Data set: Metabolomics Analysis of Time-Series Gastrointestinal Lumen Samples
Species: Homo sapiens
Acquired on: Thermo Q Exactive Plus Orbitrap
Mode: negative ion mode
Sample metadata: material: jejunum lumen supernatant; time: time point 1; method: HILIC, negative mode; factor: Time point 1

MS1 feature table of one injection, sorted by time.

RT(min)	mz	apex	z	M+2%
8.40	181.0394	2.6e5	1	30
8.40	118.0493	2.1e5	1	-
8.40	297.0463	2.0e5	-	-
8.40	208.0586	7.7e4	-	-
8.40	190.0620	7.5e4	-	-
8.40	405.1271	5.6e4	-	-
8.41	122.0744	3.7e5	1	6
8.41	264.0093	3.0e5	1	3
8.41	75.0294	1.9e5	-	-
8.41	87.0071	1.1e5	-	-
8.41	337.1400	9.4e4	-	-
8.41	268.1467	8.4e4	-	-
8.41	465.1967	3.9e5	1	-
8.41	259.0562	1.4e5	-	-
8.41	303.1446	1.3e5	-	-
8.41	223.0058	9.8e4	-	-
8.41	129.0176	7.6e4	-	-
8.42	61.9869	1.6e5	-	-
8.42	100.9320	1.2e5	-	-
8.42	327.0433	8.7e4	-	-
8.44	231.0974	9.3e4	1	-
8.44	119.0333	6.5e4	-	-
8.45	116.9269	2.7e5	-	-
8.45	463.2217	6.6e4	1	-
8.45	89.0228	4.9e5	-	-
8.46	159.0759	9.9e4	1	-
8.47	146.9370	1.6e5	-	-
8.47	87.0071	1.0e5	-	-
8.47	316.9466	6.7e4	-	-
8.47	299.9179	8.5e4	-	-
8.47	316.1155	5.2e4	-	-
8.47	102.9552	1.4e5	-	-
8.47	321.0814	5.5e4	1	-
8.48	248.9594	1.3e5	-	-
8.48	89.0228	4.9e5	-	-
8.48	102.9554	1.3e5	-	-
8.48	180.8981	5.1e4	-	-
8.49	65.0129	1.1e5	-	-
8.49	87.0071	9.5e4	-	-
8.49	372.1874	6.5e4	1	-
8.49	203.1024	6.1e4	-	-
8.49	302.1346	2.5e5	1	-
8.49	324.1164	6.2e4	-	-
8.49	284.1241	5.9e4	-	-
8.49	116.9269	2.6e5	-	-
8.50	343.1232	3.7e5	1	3
8.50	389.1287	3.4e5	1	3
8.50	61.9868	1.9e5	-	-
8.50	406.1190	7.4e4	1	-
8.50	457.1165	5.5e4	1	-
8.51	349.0893	2.0e5	1	30
8.51	140.9844	8.6e4	-	-
8.51	174.9546	8.5e4	-	-
8.51	359.1182	5.2e4	1	-
8.52	89.0228	5.1e5	-	-
8.52	214.0474	1.5e5	1	32
8.52	313.1129	8.9e4	1	-
8.52	224.0763	1.4e5	1	-
8.53	61.9868	1.7e5	-	-
8.53	445.0712	7.6e4	1	28
8.53	477.0820	5.4e4	-	-
8.54	75.0071	1.1e5	-	-
8.54	523.0874	1.1e5	-	-
8.54	465.1965	3.0e5	1	-
8.55	482.0348	6.1e4	-	-
8.55	685.2283	2.2e5	-	-
8.55	65.0129	1.3e5	-	-
8.56	429.1228	6.4e4	-	-
8.56	96.7779	2.9e5	-	-
8.56	96.7799	1.5e5	-	-
8.56	85.2765	1.2e5	-	-
8.56	173.9246	8.4e4	-	-
8.56	85.2782	6.0e4	-	-
8.56	97.0287	5.1e4	-	-
8.57	100.9320	1.8e5	-	-
8.57	129.9347	7.9e4	-	-
8.57	98.9052	6.2e4	-	-
8.57	729.2283	1.2e5	1	-
8.57	75.9141	8.8e4	-	-
8.57	533.1347	8.4e4	-	-
8.57	436.0298	7.3e4	-	-
8.57	61.9867	5.3e4	-	-
8.58	426.1237	4.6e5	1	5
8.58	751.2106	1.5e5	1	-
8.58	417.1239	7.2e4	1	-
8.58	475.1650	6.1e4	-	-
8.58	415.1081	5.5e4	-	-
8.58	431.1388	2.1e5	1	-
8.58	417.1974	8.5e4	-	-
8.58	461.1493	5.8e4	-	-
8.59	441.0316	1.1e5	1	22
8.59	231.0974	6.0e4	-	-
8.59	405.1063	1.4e5	-	-
8.59	719.1999	1.3e5	1	44
8.59	385.2555	8.5e4	1	-
8.60	533.1702	1.2e5	1	-
8.60	459.0429	5.2e4	1	-
8.60	94.2707	5.2e4	-	-
8.60	409.0947	1.6e5	-	-
8.60	523.0873	1.4e5	1	4
8.60	445.0712	1.2e5	-	-
8.60	357.2494	8.6e4	-	-
8.60	140.9844	5.6e4	-	-
8.61	430.1925	5.2e4	1	-
8.61	75.0071	1.1e5	-	-
8.61	509.0191	5.2e4	1	-
8.62	331.1611	8.2e4	1	-
8.62	140.9843	6.6e4	-	-
8.62	89.0228	4.6e5	1	2
8.62	102.9551	8.6e4	-	-
8.62	373.1714	5.0e4	1	-
8.63	65.0129	8.9e4	-	-
8.63	146.9370	1.8e5	-	-
8.63	180.9715	6.2e4	-	-
8.64	61.9868	1.6e5	-	-
8.65	116.9269	2.2e5	-	-
8.65	102.9552	1.2e5	-	-
8.65	75.0071	1.1e5	-	-
8.65	248.9594	1.0e5	-	-
8.65	172.9564	1.5e5	-	-
8.65	87.0071	9.7e4	-	-
8.66	89.0228	4.6e5	-	-
8.66	237.0604	1.0e5	1	-
8.66	61.9868	1.7e5	-	-
8.66	75.0071	1.1e5	-	-
8.66	215.0314	7.0e4	-	-
8.66	240.9097	5.8e4	-	-
8.66	343.1232	1.7e5	1	-
8.66	381.0969	1.1e5	1	-
8.66	346.1606	9.7e4	-	-
8.66	521.1260	6.2e4	-	-
8.66	391.0999	5.8e4	-	-
8.66	316.9466	5.5e4	-	-
8.67	299.9179	7.7e4	-	-
8.67	388.1711	5.3e4	1	-
8.68	146.9370	1.8e5	-	-
8.68	101.0230	1.0e5	-	-
8.68	332.1451	6.5e4	1	-
8.69	89.0228	4.6e5	-	-
8.69	65.0129	1.1e5	-	-
8.69	389.1290	1.0e5	1	-
8.69	672.3671	5.3e4	1	-
8.69	245.0420	1.7e5	1	-
8.69	393.0790	5.4e4	-	-
8.70	61.9868	1.6e5	-	-
8.70	208.9333	7.8e4	-	-
8.70	172.0874	7.8e4	-	-
8.70	451.1207	6.0e4	-	-
8.71	302.0998	7.0e4	-	-
8.71	131.0747	2.3e5	1	-
8.72	324.0571	8.3e4	-	-
8.72	487.1765	5.4e4	1	-
8.73	151.0890	1.0e5	1	-
8.73	318.1430	7.8e4	1	-
8.73	337.0255	3.6e5	1	-
8.73	291.0201	2.9e5	1	-
8.73	132.0810	1.4e5	-	-
8.73	322.1681	1.2e5	-	-
8.73	132.0587	1.0e5	-	-
8.73	301.1926	9.7e4	-	-
8.73	491.2015	8.8e4	-	-
8.73	116.0238	8.2e4	-	-
8.73	210.0475	7.8e4	-	-
8.73	273.9937	7.7e4	-	-
8.73	494.2236	6.8e4	1	-
8.73	250.0169	6.6e4	-	-
8.73	361.1715	6.2e4	-	-
8.73	130.0685	6.2e4	-	-
8.73	496.2564	5.9e4	-	-
8.73	381.1328	5.1e4	-	-
8.74	391.1617	1.3e5	1	-
8.74	391.0885	6.9e4	-	-
8.74	217.0731	6.5e4	-	-
8.75	208.0505	2.1e5	-	-
8.75	337.0764	2.0e5	-	-
8.75	286.0670	1.3e5	-	-
8.75	129.0177	8.4e4	-	-
8.75	354.0541	5.1e4	-	-
8.76	75.0071	1.1e5	-	-
8.76	107.0519	1.1e5	-	-
8.76	387.1872	9.5e4	1	-
8.76	531.1547	8.3e4	1	-
8.77	89.0228	4.4e5	-	-
8.77	61.9868	1.8e5	-	-
8.77	75.0294	8.8e4	-	-
8.78	280.1354	3.0e5	1	-
8.78	100.9320	1.2e5	-	-
8.78	473.2346	6.0e4	1	-
8.78	348.1226	5.1e4	-	-
8.79	116.9268	2.6e5	-	-
8.79	108.0558	2.6e5	-	-
8.79	106.0462	2.6e5	-	-
8.79	167.0082	7.4e4	-	-
8.79	133.0489	6.3e4	-	-
8.79	234.0774	1.3e5	-	-
8.79	305.0103	8.4e4	-	-
8.79	245.9866	6.4e4	-	-
8.80	104.0336	4.3e5	1	-
8.80	106.0462	3.3e5	-	-
8.80	281.0182	1.2e5	-	-
